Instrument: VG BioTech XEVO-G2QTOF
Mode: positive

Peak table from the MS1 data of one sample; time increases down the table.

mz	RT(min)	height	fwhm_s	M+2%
355.093	3.68	3.3e2	1	-
112.018	3.69	3.0e2	1	-
202.951	3.69	3.8e2	1	-
157.999	3.69	3.6e2	0	-
147.045	3.69	3.2e2	1	-
128.950	3.69	6.3e2	6	-
178.059	3.70	6.4e2	1	-
171.990	3.70	3.8e2	2	-
219.150	3.71	5.4e2	2	-
293.101	3.71	3.6e2	3	-
355.101	3.71	4.0e2	1	-
219.146	3.72	4.0e2	1	-
935.271	3.73	6.7e2	2	-
154.988	3.74	4.3e2	0	-
171.993	3.74	3.4e2	2	-
355.100	3.74	3.9e2	3	-
612.165	3.74	4.2e2	2	-
935.229	3.74	3.4e2	1	-
177.059	3.75	3.6e2	1	-
935.294	3.76	3.3e2	1	-
493.593	3.76	3.2e2	2	-
111.020	3.76	6.4e2	1	-
170.117	3.76	3.8e2	1	-
202.949	3.76	4.1e2	1	-
130.007	3.76	3.7e2	1	-
182.983	3.76	3.6e2	4	-
112.019	3.76	3.3e2	1	-
918.261	3.77	7.1e2	1	-
169.976	3.77	3.7e2	2	-
611.147	3.77	5.8e2	1	-
377.062	3.77	3.2e2	1	-
611.173	3.77	6.5e2	1	-
918.234	3.77	7.0e2	3	-
295.103	3.77	3.1e2	1	-
171.993	3.78	3.1e2	1	-
935.261	3.78	4.6e2	1	-
918.248	3.78	7.8e2	3	-
412.218	3.78	4.6e2	1	-
433.146	3.79	4.2e2	1	-
355.104	3.79	3.7e2	2	-
482.012	3.80	3.0e2	2	-
611.160	3.80	4.0e2	1	-
165.054	3.81	6.3e2	3	-
355.105	3.81	3.3e2	1	-
935.266	3.81	4.9e2	2	-
165.052	3.82	5.9e2	1	-
225.169	3.82	3.7e2	1	-
197.116	3.82	5.2e2	1	-
517.138	3.83	3.0e2	3	-
158.005	3.84	4.1e2	2	-
918.261	3.84	3.9e2	1	-
182.985	3.84	3.5e2	1	-
934.273	3.84	8.1e2	1	-
186.956	3.84	6.0e2	4	-
197.116	3.84	3.1e2	1	-
650.244	3.84	7.3e2	1	-
645.188	3.84	3.4e2	1	-
622.270	3.85	5.1e2	2	-
171.993	3.85	3.8e2	3	-
207.139	3.85	3.4e2	1	-
918.236	3.85	3.5e2	1	-
171.993	3.85	4.0e2	7	-
225.151	3.85	3.7e2	1	-
917.261	3.85	5.5e2	1	-
836.286	3.85	3.3e2	1	-
284.130	3.86	6.1e2	1	-
650.239	3.86	5.6e2	1	-
932.233	3.87	5.3e2	2	-
169.977	3.87	6.2e2	7	-
918.240	3.87	3.6e2	1	-
225.149	3.88	5.8e2	2	-
207.139	3.88	3.1e2	1	-
933.258	3.89	6.4e2	1	-
613.179	3.89	4.6e2	1	-
460.176	3.89	5.3e2	2	-
632.218	3.89	4.9e2	1	-
182.985	3.89	3.4e2	3	-
207.136	3.90	4.4e2	3	-
650.213	3.90	3.3e2	1	-
355.106	3.90	3.2e2	1	-
649.195	3.91	3.4e2	1	-
315.140	3.91	3.8e2	1	-
460.182	3.91	5.3e2	1	-
456.181	3.91	3.2e2	1	-
449.108	3.91	6.4e2	3	-
932.248	3.91	4.5e2	1	-
456.191	3.92	4.8e2	3	-
649.222	3.92	3.3e2	1	-
301.036	3.92	6.5e2	2	-
916.251	3.92	6.5e2	1	-
158.003	3.92	4.6e2	4	-
624.283	3.92	3.5e2	1	-
483.197	3.92	3.9e2	1	-
147.045	3.92	3.5e2	1	-
483.207	3.93	3.0e2	1	-
613.173	3.93	7.3e2	1	-
154.990	3.93	3.1e2	1	-
581.164	3.93	3.7e2	2	-
933.249	3.93	3.6e2	3	-
449.102	3.93	5.0e2	2	-
